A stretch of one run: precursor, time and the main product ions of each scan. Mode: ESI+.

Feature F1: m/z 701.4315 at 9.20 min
701.431 / 100; 683.641 / 2; 355.074 / 2
559.423 / 2; 601.522 / 2; 263.236 / 2
285.001 / 2; 319.229 / 2; 200.166 / 1
437.378 / 1; 125.085 / 1; 600.524 / 1
165.052 / 1; 355.133 / 1; 269.251 / 1
268.289 / 1; 417.393 / 1; 309.142 / 1
280.071 / 1; 541.273 / 1; 495.269 / 1
151.147 / 1; 225.056 / 1; 401.726 / 1
223.068 / 1

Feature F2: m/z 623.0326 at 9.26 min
540.006 / 100; 623.031 / 90; 477.989 / 45
558.015 / 33; 620.704 / 30; 475.995 / 24
393.971 / 23; 455.990 / 22; 413.978 / 17
331.952 / 14; 415.973 / 13; 541.005 / 12
351.959 / 11; 289.944 / 9; 457.983 / 7
291.941 / 6; 204.974 / 6; 411.985 / 5
395.965 / 5; 309.952 / 5; 333.951 / 5
353.958 / 5; 274.930 / 5; 125.993 / 5
559.022 / 4; 290.930 / 4; 373.962 / 4
478.986 / 4

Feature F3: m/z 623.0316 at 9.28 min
540.006 / 100; 623.032 / 81; 477.990 / 40
620.704 / 38; 558.018 / 36; 393.971 / 29
475.994 / 26; 455.987 / 20; 413.975 / 16
351.958 / 13; 331.954 / 13; 415.972 / 12
541.010 / 11; 289.941 / 11; 353.954 / 7
291.940 / 7; 478.986 / 6; 457.984 / 6
269.939 / 5; 395.965 / 5; 329.959 / 5
311.951 / 5; 411.982 / 5; 290.924 / 4
247.931 / 4; 352.956 / 4; 333.948 / 4
559.020 / 4

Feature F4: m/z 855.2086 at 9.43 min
283.019 / 100; 855.211 / 67; 355.071 / 15
299.059 / 15; 356.065 / 14; 575.504 / 13
167.053 / 12; 341.022 / 11; 285.025 / 11
359.029 / 10; 357.067 / 10; 433.086 / 10
361.023 / 9; 430.079 / 8; 223.060 / 7
284.019 / 7; 302.057 / 7; 263.238 / 6
300.058 / 6; 124.093 / 5; 535.275 / 5
189.126 / 5; 358.074 / 5; 318.230 / 5
597.514 / 5; 566.282 / 5; 191.068 / 5
297.076 / 5

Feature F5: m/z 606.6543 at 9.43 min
606.654 / 100; 267.270 / 8; 324.331 / 6
352.393 / 5; 323.327 / 5; 268.272 / 4
590.660 / 4; 296.340 / 4; 326.376 / 4
604.661 / 3; 191.175 / 3; 298.312 / 3
435.279 / 3; 343.374 / 3; 356.397 / 3
111.114 / 3; 547.397 / 3; 143.085 / 2
559.534 / 2; 283.272 / 2; 247.238 / 2
286.305 / 2; 320.246 / 2; 433.364 / 2
353.396 / 2; 166.104 / 2; 229.130 / 2
299.193 / 2

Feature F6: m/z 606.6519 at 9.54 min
606.653 / 100; 495.267 / 35; 439.197 / 22
383.136 / 13; 267.268 / 11; 551.329 / 9
284.330 / 8; 496.266 / 8; 604.665 / 6
604.634 / 5; 440.219 / 5; 352.395 / 5
323.329 / 5; 296.335 / 4; 268.269 / 3
97.098 / 3; 341.386 / 3; 590.628 / 3
137.123 / 3; 324.328 / 3; 604.469 / 3
340.355 / 3; 340.394 / 3; 552.332 / 2
147.084 / 2; 385.151 / 2; 95.091 / 2
135.118 / 2

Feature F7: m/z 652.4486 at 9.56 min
495.264 / 100; 551.328 / 57; 439.203 / 31
496.267 / 25; 552.330 / 24; 607.389 / 23
608.396 / 15; 383.142 / 10; 440.204 / 7
553.336 / 7; 497.276 / 6; 649.732 / 5
650.747 / 3; 609.401 / 3; 498.273 / 2

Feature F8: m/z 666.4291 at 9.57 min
495.266 / 100; 551.327 / 59; 629.371 / 56
439.202 / 43; 496.266 / 29; 552.336 / 23
607.388 / 18; 440.206 / 11; 383.140 / 8
608.394 / 6; 497.272 / 6; 496.216 / 4
622.032 / 4; 327.076 / 4; 664.721 / 4
553.339 / 4; 384.136 / 3; 663.714 / 3
609.416 / 3; 441.213 / 2

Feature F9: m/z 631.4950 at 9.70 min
474.312 / 100; 530.375 / 58; 586.437 / 30
475.317 / 28; 418.250 / 22; 531.377 / 21
587.443 / 12; 419.254 / 5; 476.318 / 5
362.186 / 4; 532.382 / 4

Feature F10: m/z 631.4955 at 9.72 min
474.311 / 100; 530.378 / 57; 475.316 / 31
586.434 / 29; 531.378 / 27; 418.249 / 20
587.441 / 16; 629.550 / 6; 588.447 / 5
355.071 / 4; 419.250 / 3; 362.180 / 3
324.218 / 3; 97.104 / 3; 420.260 / 3
308.109 / 2; 339.380 / 2; 194.157 / 2
531.308 / 2; 585.532 / 2; 587.549 / 2
279.149 / 2; 210.132 / 2; 266.192 / 2
517.433 / 2; 125.096 / 2; 278.164 / 2

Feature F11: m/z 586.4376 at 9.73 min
474.313 / 100; 418.249 / 47; 475.314 / 39
530.376 / 21; 531.375 / 19; 427.244 / 15
362.190 / 13; 419.258 / 13; 476.322 / 9
323.066 / 8; 363.183 / 7; 230.090 / 7
179.000 / 6; 283.281 / 6; 191.182 / 5
584.636 / 5; 583.487 / 5; 269.987 / 5
586.432 / 5; 307.096 / 5; 583.406 / 5
135.119 / 4; 282.065 / 4; 231.003 / 4
273.006 / 4; 284.326 / 4; 343.340 / 4
545.358 / 4

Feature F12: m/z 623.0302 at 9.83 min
540.006 / 100; 623.033 / 86; 558.018 / 41
477.990 / 37; 475.990 / 26; 393.969 / 25
413.979 / 23; 455.987 / 22; 415.971 / 18
620.705 / 17; 541.006 / 15; 351.958 / 14
331.956 / 13; 291.939 / 9; 269.937 / 8
311.947 / 8; 394.968 / 8; 457.985 / 7
289.943 / 7; 125.992 / 6; 329.959 / 6
478.969 / 6; 395.962 / 6; 353.955 / 6
411.983 / 6; 371.972 / 6; 479.005 / 5
287.946 / 5

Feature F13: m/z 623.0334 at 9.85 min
623.032 / 100; 540.007 / 93; 620.706 / 64
477.988 / 33; 558.017 / 32; 455.986 / 28
475.997 / 27; 393.972 / 26; 413.976 / 19
415.971 / 18; 289.942 / 14; 291.943 / 13
351.956 / 11; 331.957 / 11; 300.328 / 9
457.981 / 9; 541.017 / 8; 287.948 / 7
349.968 / 7; 373.955 / 7; 292.919 / 6
352.941 / 6; 269.932 / 6; 329.958 / 6
476.995 / 6; 621.422 / 6; 602.012 / 6
353.963 / 5

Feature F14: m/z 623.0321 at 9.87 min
540.005 / 100; 623.032 / 73; 620.707 / 45
477.984 / 44; 393.970 / 32; 455.985 / 30
475.993 / 24; 558.016 / 24; 413.978 / 19
415.976 / 17; 300.327 / 16; 331.962 / 15
541.013 / 11; 411.979 / 8; 559.012 / 7
476.998 / 7; 289.941 / 7; 351.961 / 7
291.941 / 7; 269.937 / 7; 416.967 / 6
290.922 / 6; 478.982 / 6; 457.988 / 5
311.941 / 5; 287.945 / 5; 391.972 / 5
433.981 / 5

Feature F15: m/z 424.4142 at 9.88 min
424.411 / 100; 352.361 / 73; 338.382 / 47
355.374 / 21; 338.348 / 21; 370.364 / 19
354.370 / 18; 126.132 / 17; 364.391 / 17
267.266 / 16; 422.458 / 16; 339.378 / 15
296.334 / 14; 352.397 / 14; 95.091 / 14
422.431 / 14; 365.406 / 12; 256.278 / 12
155.095 / 11; 217.201 / 11; 253.207 / 11
341.318 / 11; 158.000 / 11; 275.087 / 11
272.284 / 11; 123.118 / 11; 112.117 / 10
349.872 / 10

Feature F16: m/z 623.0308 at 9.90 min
540.005 / 100; 623.029 / 87; 620.704 / 67
477.991 / 43; 393.966 / 37; 558.016 / 26
413.974 / 22; 475.997 / 20; 331.951 / 17
415.970 / 15; 455.991 / 14; 351.958 / 13
541.007 / 11; 290.930 / 9; 204.975 / 8
308.936 / 7; 352.950 / 7; 228.970 / 7
287.941 / 7; 457.982 / 6; 311.944 / 6
605.651 / 6; 269.942 / 6; 282.308 / 6
247.928 / 6; 289.940 / 6; 300.331 / 6
395.967 / 6

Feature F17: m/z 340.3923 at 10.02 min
340.392 / 100; 338.321 / 7; 142.124 / 7
123.082 / 6; 181.083 / 5; 220.216 / 5
246.995 / 5

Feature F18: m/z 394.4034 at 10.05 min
394.403 / 100; 173.132 / 5; 101.122 / 5
272.300 / 5; 392.316 / 5; 205.914 / 4
210.160 / 4; 199.159 / 4

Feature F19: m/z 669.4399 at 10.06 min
669.441 / 100; 622.051 / 6; 667.595 / 4
666.569 / 4; 623.020 / 4; 347.164 / 4
666.740 / 4; 235.123 / 3; 302.204 / 3
364.327 / 3; 151.112 / 3; 243.220 / 3
139.112 / 3; 283.261 / 3; 617.597 / 3
190.012 / 3; 385.367 / 3; 667.268 / 3

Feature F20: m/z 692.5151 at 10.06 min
535.334 / 100; 591.393 / 81; 536.334 / 35
647.464 / 34; 537.318 / 28; 592.400 / 25
479.270 / 20; 648.456 / 16; 481.259 / 15
597.486 / 12; 593.368 / 11; 576.504 / 10
481.227 / 8; 575.495 / 7; 649.447 / 7
538.325 / 6; 594.362 / 6; 495.257 / 6
137.133 / 5; 535.267 / 5; 171.187 / 5
591.320 / 4; 453.372 / 4; 433.234 / 4
482.256 / 4; 650.433 / 4; 120.969 / 4
245.234 / 4

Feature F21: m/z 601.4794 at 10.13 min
601.482 / 100; 349.196 / 6; 165.054 / 4
599.529 / 4; 326.384 / 3; 197.133 / 3
598.479 / 3; 458.376 / 3; 161.127 / 2

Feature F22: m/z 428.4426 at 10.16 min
300.326 / 100; 301.332 / 25; 282.317 / 13
323.335 / 11; 408.457 / 7; 338.379 / 6
372.388 / 6; 104.116 / 6; 149.131 / 6
188.204 / 6; 123.115 / 5; 345.338 / 5
254.256 / 5; 268.307 / 5; 216.117 / 5
339.381 / 5; 425.507 / 5; 135.085 / 4
323.280 / 4; 310.328 / 4; 300.262 / 4
273.293 / 4; 181.115 / 4; 296.302 / 4
337.357 / 4

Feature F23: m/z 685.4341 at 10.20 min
685.434 / 100

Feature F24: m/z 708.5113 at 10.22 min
551.327 / 100; 495.266 / 99; 607.391 / 75
663.452 / 38; 608.394 / 33; 552.331 / 33
496.269 / 29; 439.202 / 21; 664.456 / 18
609.397 / 8; 497.268 / 7; 553.338 / 6
440.207 / 5; 665.459 / 5; 383.142 / 4

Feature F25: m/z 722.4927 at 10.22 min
685.436 / 100; 495.265 / 51; 551.328 / 41
607.392 / 31; 552.332 / 17; 496.267 / 15
608.392 / 15; 663.451 / 12; 439.202 / 10
664.455 / 6; 686.440 / 4; 553.337 / 3
609.404 / 3; 440.206 / 2

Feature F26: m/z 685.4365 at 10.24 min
685.435 / 100

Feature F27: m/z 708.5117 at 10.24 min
551.328 / 100; 495.265 / 79; 607.393 / 69
663.453 / 42; 608.394 / 35; 552.332 / 27
496.271 / 21; 664.462 / 20; 439.201 / 13
609.409 / 9; 497.269 / 7; 553.334 / 6
551.270 / 6; 440.209 / 3; 665.500 / 3
665.464 / 3; 665.397 / 2; 664.339 / 2
663.341 / 2; 383.134 / 2

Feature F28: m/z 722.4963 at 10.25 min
685.438 / 100; 495.266 / 62; 551.329 / 53
607.391 / 36; 496.270 / 21; 552.336 / 17
439.203 / 15; 608.398 / 12; 663.455 / 10
664.454 / 7; 686.445 / 5; 497.269 / 4
609.403 / 3; 685.354 / 3; 383.143 / 3
553.332 / 2; 440.207 / 2; 664.391 / 2

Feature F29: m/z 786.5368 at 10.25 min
124.088 / 100; 551.330 / 37; 495.263 / 35
607.391 / 34; 608.391 / 23; 552.340 / 18
125.084 / 17; 663.456 / 15; 123.092 / 12
496.276 / 11; 664.454 / 10; 439.198 / 9
609.408 / 4; 122.096 / 4; 497.143 / 3
497.285 / 3; 495.218 / 2; 123.056 / 2
126.092 / 2; 384.154 / 2

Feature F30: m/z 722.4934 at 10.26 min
685.437 / 100; 495.266 / 58; 551.328 / 50
607.393 / 35; 663.454 / 18; 608.394 / 17
496.269 / 16; 552.333 / 15; 439.204 / 10
664.458 / 7; 686.440 / 6; 440.207 / 4
553.335 / 4; 609.399 / 3; 497.279 / 2
383.138 / 2; 665.458 / 2

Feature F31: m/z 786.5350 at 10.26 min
124.088 / 100; 551.329 / 31; 495.267 / 29
607.393 / 23; 663.456 / 17; 123.092 / 14
125.084 / 13; 552.334 / 12; 608.396 / 8
496.272 / 7; 664.457 / 6; 553.337 / 6
439.213 / 4; 665.456 / 3; 609.398 / 3
122.098 / 2; 440.206 / 2; 497.261 / 2

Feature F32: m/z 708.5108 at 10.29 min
551.327 / 100; 495.265 / 95; 607.390 / 82
663.452 / 41; 552.332 / 33; 608.394 / 32
496.268 / 25; 664.456 / 19; 439.202 / 17
553.336 / 7; 497.272 / 6; 609.397 / 5
665.458 / 5; 440.202 / 5; 383.139 / 3

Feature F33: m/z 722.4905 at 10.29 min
685.436 / 100; 495.265 / 34; 551.329 / 31
607.392 / 19; 663.453 / 10; 552.330 / 10
496.269 / 10; 608.394 / 9; 439.202 / 7
664.459 / 4; 686.440 / 4; 553.332 / 3

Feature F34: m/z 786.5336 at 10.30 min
124.088 / 100; 551.328 / 16; 495.264 / 16
125.084 / 14; 607.389 / 10; 123.093 / 8
608.398 / 6; 552.328 / 6; 496.266 / 4
664.448 / 4; 663.455 / 3; 720.649 / 2

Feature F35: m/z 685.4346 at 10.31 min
685.435 / 100

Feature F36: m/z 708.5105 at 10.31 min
551.328 / 100; 495.266 / 99; 607.390 / 77
663.453 / 44; 552.331 / 37; 496.269 / 30
608.393 / 29; 664.455 / 18; 439.204 / 18
553.334 / 8; 609.398 / 6; 497.270 / 6
440.206 / 5; 383.139 / 4; 665.463 / 4

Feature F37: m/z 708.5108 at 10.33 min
495.264 / 100; 551.328 / 94; 607.390 / 62
663.453 / 43; 552.330 / 32; 496.268 / 31
608.394 / 27; 439.204 / 16; 664.456 / 14
609.399 / 8; 553.334 / 7; 440.206 / 5
665.460 / 4; 497.269 / 4; 383.138 / 4

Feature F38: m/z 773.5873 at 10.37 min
773.586 / 100; 219.174 / 82; 220.178 / 15
509.334 / 6; 163.110 / 5; 511.363 / 5
510.343 / 3; 305.193 / 3; 203.141 / 2
455.291 / 2; 291.164 / 2; 249.127 / 2
497.345 / 2; 495.272 / 2

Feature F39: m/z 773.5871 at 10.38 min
773.589 / 100; 219.174 / 85; 220.180 / 14
511.356 / 13; 509.339 / 9; 110.071 / 7
111.083 / 6; 512.364 / 3; 112.096 / 3
551.395 / 3; 495.269 / 3; 715.521 / 3
453.280 / 2; 256.015 / 2; 685.440 / 2
553.417 / 2; 511.512 / 2; 163.108 / 2
660.475 / 2; 666.532 / 2; 456.307 / 2
194.996 / 2; 686.448 / 2; 689.031 / 2
208.032 / 2; 299.065 / 2; 498.334 / 2
551.351 / 2

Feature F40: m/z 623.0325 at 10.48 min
623.031 / 100; 540.004 / 92; 620.707 / 43
477.990 / 33; 475.990 / 23; 393.978 / 19
413.977 / 17; 455.992 / 15; 558.022 / 12
247.933 / 11; 415.964 / 11; 331.955 / 10
353.954 / 9; 620.646 / 8; 621.426 / 8
457.986 / 7; 395.963 / 7; 351.960 / 7
300.324 / 7; 290.012 / 7; 604.648 / 7
540.999 / 6; 289.943 / 6; 309.961 / 6
373.966 / 6; 559.013 / 6; 329.957 / 6
207.981 / 5

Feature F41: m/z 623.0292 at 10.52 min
540.006 / 100; 623.027 / 70; 620.704 / 40
477.987 / 33; 331.956 / 24; 413.974 / 23
455.991 / 21; 558.016 / 21; 475.987 / 20
415.976 / 15; 620.646 / 14; 351.964 / 10
311.942 / 10; 300.321 / 9; 604.629 / 8
393.962 / 8; 291.940 / 8; 353.957 / 7
290.927 / 7; 541.011 / 6; 391.961 / 6
457.982 / 6; 248.971 / 6; 269.935 / 6
542.005 / 5; 416.954 / 5; 247.930 / 5
282.275 / 5

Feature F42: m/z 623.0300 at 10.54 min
623.031 / 100; 540.006 / 99; 620.699 / 91
477.991 / 45; 455.988 / 37; 393.971 / 36
558.013 / 35; 415.972 / 24; 351.963 / 21
475.982 / 21; 125.994 / 14; 300.321 / 12
353.954 / 12; 331.950 / 10; 413.975 / 9
289.946 / 9; 291.940 / 9; 411.988 / 9
204.975 / 8; 559.023 / 8; 332.954 / 8
329.954 / 8; 621.432 / 7; 309.955 / 7
288.993 / 7; 416.937 / 7; 457.983 / 7
245.936 / 7

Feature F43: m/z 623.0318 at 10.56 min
540.003 / 100; 623.028 / 93; 558.018 / 54
620.703 / 53; 475.993 / 34; 477.988 / 34
393.967 / 23; 331.948 / 19; 413.979 / 14
269.936 / 13; 541.016 / 12; 455.982 / 12
289.939 / 12; 300.324 / 11; 539.947 / 10
371.968 / 10; 329.959 / 9; 520.003 / 8
373.963 / 7; 620.595 / 7; 536.621 / 7
301.319 / 7; 395.966 / 7; 291.935 / 7
478.979 / 7; 411.971 / 6; 542.007 / 6
557.974 / 6

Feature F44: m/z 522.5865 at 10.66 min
298.316 / 100; 352.355 / 88; 370.372 / 87
296.334 / 84; 254.244 / 55; 95.088 / 52
520.580 / 52; 283.154 / 47; 356.380 / 46
152.980 / 44; 520.540 / 44; 267.257 / 42
332.225 / 42; 165.169 / 40; 359.239 / 38
503.344 / 38; 281.123 / 38; 282.305 / 38
354.387 / 38; 277.139 / 37; 484.005 / 37
165.094 / 36; 268.300 / 36; 273.227 / 36
321.301 / 36; 506.552 / 36

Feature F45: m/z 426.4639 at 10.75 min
424.485 / 100; 338.373 / 41; 282.318 / 27
272.294 / 23; 254.281 / 13; 284.333 / 10
424.413 / 9; 340.350 / 9; 339.379 / 8
300.332 / 8; 424.444 / 8; 364.396 / 7
137.133 / 7; 283.319 / 7; 301.330 / 7
328.359 / 6; 384.409 / 6; 311.347 / 5
382.748 / 5; 256.296 / 5; 383.402 / 5
156.984 / 5; 298.315 / 5; 324.362 / 5
198.228 / 5

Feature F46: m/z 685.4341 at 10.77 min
685.434 / 100; 506.350 / 10; 359.033 / 8
216.062 / 7; 299.060 / 6; 167.060 / 6
337.218 / 6; 223.066 / 6; 383.225 / 6
245.123 / 6; 403.242 / 6; 164.047 / 5
283.170 / 5; 155.073 / 5

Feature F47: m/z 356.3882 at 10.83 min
354.410 / 100; 356.389 / 11; 296.320 / 8
310.347 / 7; 254.285 / 6; 272.300 / 5
311.349 / 5; 177.047 / 4; 287.311 / 3
128.140 / 3

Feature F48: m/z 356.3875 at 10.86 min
354.410 / 100; 356.389 / 35; 310.349 / 23
311.350 / 13; 354.368 / 13; 300.332 / 7
160.168 / 6; 338.376 / 5; 272.298 / 5
286.312 / 5; 118.124 / 4; 226.254 / 4
100.117 / 4; 198.226 / 4; 314.353 / 4
273.301 / 4; 228.261 / 4; 341.365 / 4

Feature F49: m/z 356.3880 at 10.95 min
300.326 / 100; 354.407 / 43; 301.330 / 27
310.346 / 18; 282.316 / 10; 354.369 / 4
311.355 / 4; 198.223 / 3

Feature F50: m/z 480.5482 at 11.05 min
480.547 / 100; 282.313 / 27; 356.388 / 15
357.387 / 14; 352.351 / 13; 300.320 / 8
258.167 / 8; 311.254 / 7; 433.223 / 7
137.133 / 6; 109.103 / 6; 276.169 / 6
283.334 / 5; 295.143 / 5; 433.291 / 5
169.085 / 5

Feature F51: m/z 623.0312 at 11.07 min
540.004 / 100; 623.030 / 95; 477.981 / 64
620.706 / 54; 558.018 / 44; 393.965 / 29
300.323 / 25; 475.999 / 20; 457.995 / 19
413.976 / 18; 455.975 / 17; 415.962 / 16
414.984 / 12; 416.958 / 11; 331.956 / 11
291.907 / 10; 495.996 / 10; 559.020 / 10
287.940 / 9; 352.948 / 9; 291.937 / 9
289.934 / 8; 309.944 / 8; 103.006 / 8
351.950 / 8; 349.963 / 8; 204.982 / 8
371.960 / 8

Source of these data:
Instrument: maXis
This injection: method: C18 reversed phase, ESI positive, maXis Q-TOF; run type: blank
Dataset: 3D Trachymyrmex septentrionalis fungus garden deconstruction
